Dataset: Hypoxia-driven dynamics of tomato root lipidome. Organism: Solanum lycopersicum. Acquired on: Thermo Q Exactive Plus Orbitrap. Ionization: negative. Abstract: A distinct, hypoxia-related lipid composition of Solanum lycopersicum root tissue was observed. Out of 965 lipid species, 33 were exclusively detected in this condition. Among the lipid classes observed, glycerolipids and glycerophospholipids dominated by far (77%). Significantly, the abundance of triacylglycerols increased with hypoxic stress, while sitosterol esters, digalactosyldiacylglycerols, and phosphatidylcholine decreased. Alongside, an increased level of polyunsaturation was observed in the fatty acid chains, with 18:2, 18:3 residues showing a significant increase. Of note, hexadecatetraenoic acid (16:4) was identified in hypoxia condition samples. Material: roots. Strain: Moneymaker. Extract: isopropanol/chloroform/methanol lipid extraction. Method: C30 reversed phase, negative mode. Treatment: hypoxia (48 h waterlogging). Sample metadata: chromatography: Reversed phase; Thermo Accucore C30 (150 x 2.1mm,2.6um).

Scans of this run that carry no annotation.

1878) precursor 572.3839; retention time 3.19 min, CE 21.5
56.9304: 58 | 244.8212: 22 |
287.2865: 340 | 288.2943: 114 |
512.3628: 999 | 513.3687: 322

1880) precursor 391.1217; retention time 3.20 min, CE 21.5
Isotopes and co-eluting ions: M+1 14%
58.0391: 37 | 99.9244: 177 |
100.9319: 58 | 115.9194: 94 |
116.9275: 192 | 181.0432: 39 |
221.0801: 38 | 234.2142: 41 |
242.8137: 40 | 255.0337: 192 |
255.2338: 86 | 293.7467: 48 |
351.9114: 43 | 391.1219: 999

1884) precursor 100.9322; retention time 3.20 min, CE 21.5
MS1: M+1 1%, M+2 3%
69.1352: 24 | 69.1394: 42 |
100.9322: 999

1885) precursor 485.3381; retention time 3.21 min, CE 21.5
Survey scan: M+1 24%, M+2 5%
53.9276: 47 | 196.0374: 69 |
214.0485: 26 | 288.2927: 999 |
485.3380: 861

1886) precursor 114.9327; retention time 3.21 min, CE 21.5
68.9943: 85 | 97.9300: 98 |
99.9244: 815 | 114.9328: 999

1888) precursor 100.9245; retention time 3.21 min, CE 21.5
99.9244: 332 | 100.9020: 5 |
100.9246: 345 | 100.9322: 999 |
100.9668: 6

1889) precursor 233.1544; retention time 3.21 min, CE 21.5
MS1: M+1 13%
53.0152: 6 | 83.0487: 19 |
129.0182: 14 | 180.9179: 7 |
188.9417: 8 | 233.1543: 999

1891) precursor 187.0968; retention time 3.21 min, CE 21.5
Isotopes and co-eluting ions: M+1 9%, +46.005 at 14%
59.0123: 31 | 98.9378: 32 |
99.9245: 58 | 113.9249: 56 |
115.9193: 35 | 116.9269: 52 |
125.0958: 411 | 126.0992: 32 |
142.8972: 67 | 143.8978: 49 |
158.8922: 67 | 159.8929: 89 |
169.0859: 28 | 187.0969: 999

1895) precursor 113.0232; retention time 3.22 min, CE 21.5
68.9943: 999

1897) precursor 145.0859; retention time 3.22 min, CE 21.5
83.0490: 22 | 99.9243: 87 |
100.9322: 827 | 101.9324: 73 |
115.9194: 999 | 116.9195: 111 |
116.9272: 55

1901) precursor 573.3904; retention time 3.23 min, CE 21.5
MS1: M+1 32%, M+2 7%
57.0423: 56 | 224.0690: 26 |
288.2927: 302 | 513.3692: 999

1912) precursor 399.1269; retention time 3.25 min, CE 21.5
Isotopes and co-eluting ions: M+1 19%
115.9195: 24 | 172.0495: 20 |
241.0974: 22 | 381.1177: 20 |
399.1274: 999

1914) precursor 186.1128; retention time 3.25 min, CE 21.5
89.0644: 33 | 104.8719: 31 |
125.0959: 607 | 142.8972: 74 |
158.8922: 114 | 169.0869: 38 |
186.1127: 999

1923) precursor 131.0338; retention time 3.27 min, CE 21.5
59.0123: 35 | 85.0644: 73 |
87.0439: 188 | 98.9377: 58 |
99.9243: 452 | 113.9249: 999 |
131.0339: 92

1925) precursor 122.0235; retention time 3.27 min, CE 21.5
70.5111: 755 | 77.7337: 91 |
83.1842: 92 | 85.2497: 91 |
94.0284: 421 | 122.0233: 999

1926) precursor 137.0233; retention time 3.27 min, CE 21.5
83.9922: 172 | 93.0331: 884 |
137.0235: 999

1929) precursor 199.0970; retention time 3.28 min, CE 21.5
50.9739: 151 | 53.0551: 180 |
71.0216: 895 | 96.9246: 542 |
98.0355: 175 | 99.9244: 452 |
110.9415: 599 | 137.0962: 336 |
152.9144: 196 | 155.1062: 837 |
155.8927: 194 | 156.8940: 641 |
166.8911: 184 | 199.0967: 999

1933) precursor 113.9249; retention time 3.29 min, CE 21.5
59.9903: 7 | 68.9942: 158 |
69.9976: 173 | 72.9804: 8 |
97.9299: 105 | 113.9249: 999

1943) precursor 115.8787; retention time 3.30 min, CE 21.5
69.2575: 371 | 99.9243: 999

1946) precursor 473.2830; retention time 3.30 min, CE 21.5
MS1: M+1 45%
52.5878: 42 | 58.7134: 20 |
71.1664: 86 | 71.1705: 47 |
71.1738: 35 | 73.7852: 21 |
75.5777: 20 | 76.8512: 26 |
88.5571: 25 | 258.4695: 26 |
473.2823: 999

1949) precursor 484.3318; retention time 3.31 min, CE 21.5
196.0378: 78 | 214.0474: 30 |
287.2865: 999 | 288.2923: 112 |
484.3316: 949

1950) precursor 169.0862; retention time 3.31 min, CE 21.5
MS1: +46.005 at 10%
70.9891: 210 | 71.0486: 43 |
83.0483: 37 | 125.0595: 72 |
125.0960: 999 | 126.0989: 52 |
169.0863: 340

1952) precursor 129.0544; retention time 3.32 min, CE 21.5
70.0403: 999 | 84.9370: 103 |
84.9836: 168 | 85.0283: 175 |
99.9244: 530 | 129.0547: 289

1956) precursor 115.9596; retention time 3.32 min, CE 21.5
70.9898: 134 | 99.9243: 999

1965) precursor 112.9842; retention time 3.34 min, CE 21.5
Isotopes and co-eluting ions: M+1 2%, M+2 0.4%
68.9943: 999 | 112.9842: 93

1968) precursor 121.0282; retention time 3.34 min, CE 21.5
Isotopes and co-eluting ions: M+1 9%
69.7769: 50 | 69.7812: 128 |
90.4459: 13 | 94.0285: 16 |
100.3573: 14 | 121.0282: 999

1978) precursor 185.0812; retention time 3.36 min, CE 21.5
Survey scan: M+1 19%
99.9241: 123 | 123.0802: 112 |
125.0959: 192 | 140.8989: 342 |
141.0910: 999 | 156.8945: 457 |
185.0815: 885

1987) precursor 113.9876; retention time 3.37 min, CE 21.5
68.9943: 999 | 69.9976: 875 |
97.9299: 747 | 113.9875: 191

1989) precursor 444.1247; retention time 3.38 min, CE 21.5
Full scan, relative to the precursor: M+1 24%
99.9244: 600 | 100.9321: 193 |
110.8915: 37 | 115.9194: 325 |
144.9224: 410 | 399.1267: 999 |
399.1765: 86

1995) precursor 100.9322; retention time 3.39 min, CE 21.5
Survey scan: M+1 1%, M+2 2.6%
99.9244: 278 | 100.9021: 5 |
100.9246: 309 | 100.9322: 999

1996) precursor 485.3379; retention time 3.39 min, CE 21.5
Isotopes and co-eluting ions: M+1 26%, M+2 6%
53.9276: 55 | 196.0374: 90 |
214.0481: 29 | 288.2927: 999 |
485.3380: 956

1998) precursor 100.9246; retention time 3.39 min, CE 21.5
83.9292: 17 | 100.9246: 999

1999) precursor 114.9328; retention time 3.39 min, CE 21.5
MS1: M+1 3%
68.9941: 77 | 71.0486: 19 |
97.9299: 90 | 99.9244: 903 |
114.9328: 999

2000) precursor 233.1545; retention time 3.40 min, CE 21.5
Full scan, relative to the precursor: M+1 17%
83.0486: 10 | 99.0072: 8 |
129.0183: 13 | 159.0654: 7 |
188.9424: 11 | 233.1544: 999

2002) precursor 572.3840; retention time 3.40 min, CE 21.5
56.9280: 32 | 56.9306: 61 |
224.0691: 28 | 287.2863: 278 |
288.2927: 95 | 512.3629: 999 |
513.3697: 255

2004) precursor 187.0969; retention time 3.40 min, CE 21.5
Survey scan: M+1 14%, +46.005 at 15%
67.0509: 19 | 98.9381: 39 |
99.9241: 67 | 113.9249: 79 |
115.9194: 23 | 116.9272: 52 |
125.0960: 428 | 139.1427: 18 |
142.8972: 39 | 143.8977: 42 |
148.0444: 18 | 158.8921: 48 |
159.8929: 67 | 187.0970: 999

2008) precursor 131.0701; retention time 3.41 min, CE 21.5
85.0644: 70 | 87.0437: 215 |
98.9378: 76 | 99.9244: 538 |
113.9249: 999 | 131.0699: 158

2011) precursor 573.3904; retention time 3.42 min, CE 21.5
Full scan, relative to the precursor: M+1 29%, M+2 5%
57.0423: 56 | 224.0688: 24 |
288.2927: 315 | 513.3691: 999

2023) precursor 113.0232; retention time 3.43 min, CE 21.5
68.9943: 999 | 69.2785: 33

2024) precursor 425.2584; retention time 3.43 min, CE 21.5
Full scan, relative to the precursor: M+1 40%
53.0191: 20 | 143.8469: 24 |
207.1351: 22 | 234.2657: 19 |
285.0329: 20 | 425.2580: 999

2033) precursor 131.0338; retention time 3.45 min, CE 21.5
84.0537: 34 | 85.0643: 49 |
87.0436: 188 | 98.9377: 52 |
99.9243: 431 | 113.9250: 999 |
122.8868: 43 | 131.0335: 82

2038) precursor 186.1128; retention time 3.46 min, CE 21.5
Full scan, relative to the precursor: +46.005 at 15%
58.9582: 39 | 62.9206: 40 |
99.9244: 100 | 125.0959: 733 |
139.8886: 45 | 142.0938: 53 |
142.8972: 72 | 143.1075: 45 |
158.8920: 55 | 186.1128: 999

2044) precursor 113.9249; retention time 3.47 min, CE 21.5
53.9676: 6 | 68.9943: 116 |
69.9976: 119 | 70.9804: 7 |
97.9299: 106 | 113.9249: 999

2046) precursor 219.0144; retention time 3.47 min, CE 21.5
219.1304: 7 | 219.1750: 999 |
219.2193: 7

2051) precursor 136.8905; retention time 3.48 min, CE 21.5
93.0334: 107 | 136.8905: 999

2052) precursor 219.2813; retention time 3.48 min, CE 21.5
70.0761: 999

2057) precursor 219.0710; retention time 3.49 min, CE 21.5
219.1305: 7 | 219.1750: 999 |
219.2102: 6 | 219.2192: 7

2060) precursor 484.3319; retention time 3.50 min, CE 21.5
70.0379: 36 | 70.0422: 56 |
196.0374: 82 | 287.2864: 999 |
288.2927: 85 | 484.3318: 988

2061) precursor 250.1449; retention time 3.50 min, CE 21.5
80.9060: 19 | 88.0585: 21 |
103.9185: 57 | 250.1447: 999

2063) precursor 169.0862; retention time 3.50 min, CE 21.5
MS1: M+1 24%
71.0487: 54 | 82.0556: 40 |
125.0597: 59 | 125.0959: 999 |
143.0084: 38 | 150.9543: 41 |
169.0864: 376

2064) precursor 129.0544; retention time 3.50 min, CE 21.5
64.0764: 222 | 83.0485: 217 |
84.9839: 342 | 85.0279: 598 |
99.9241: 999 | 124.9849: 207 |
129.0542: 588

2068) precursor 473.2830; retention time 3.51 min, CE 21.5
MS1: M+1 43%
82.1088: 17 | 88.9783: 13 |
98.9025: 15 | 120.9695: 16 |
171.0651: 16 | 473.2826: 999

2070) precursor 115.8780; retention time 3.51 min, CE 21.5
71.1504: 94 | 99.9243: 999

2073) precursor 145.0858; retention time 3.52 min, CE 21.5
99.9242: 100 | 100.9322: 865 |
101.0591: 25 | 101.9324: 80 |
115.9194: 999 | 116.9194: 102 |
116.9272: 41

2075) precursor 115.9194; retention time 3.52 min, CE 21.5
70.8998: 18 | 70.9037: 6 |
99.9243: 102 | 115.9194: 999

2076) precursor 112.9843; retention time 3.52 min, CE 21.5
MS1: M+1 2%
68.9943: 999 | 112.9842: 103

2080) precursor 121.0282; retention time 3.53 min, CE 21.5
59.0098: 16 | 94.0284: 23 |
100.9247: 17 | 106.9011: 13 |
121.0282: 999

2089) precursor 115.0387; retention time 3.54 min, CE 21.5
68.9943: 45 | 97.9300: 71 |
99.9244: 999

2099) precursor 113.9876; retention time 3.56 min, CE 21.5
68.9943: 999 | 69.9976: 776 |
86.0231: 39 | 97.9299: 711 |
113.9877: 146

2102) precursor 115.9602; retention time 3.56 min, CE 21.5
69.1497: 245 | 69.1540: 191 |
99.9243: 999 | 115.9578: 48
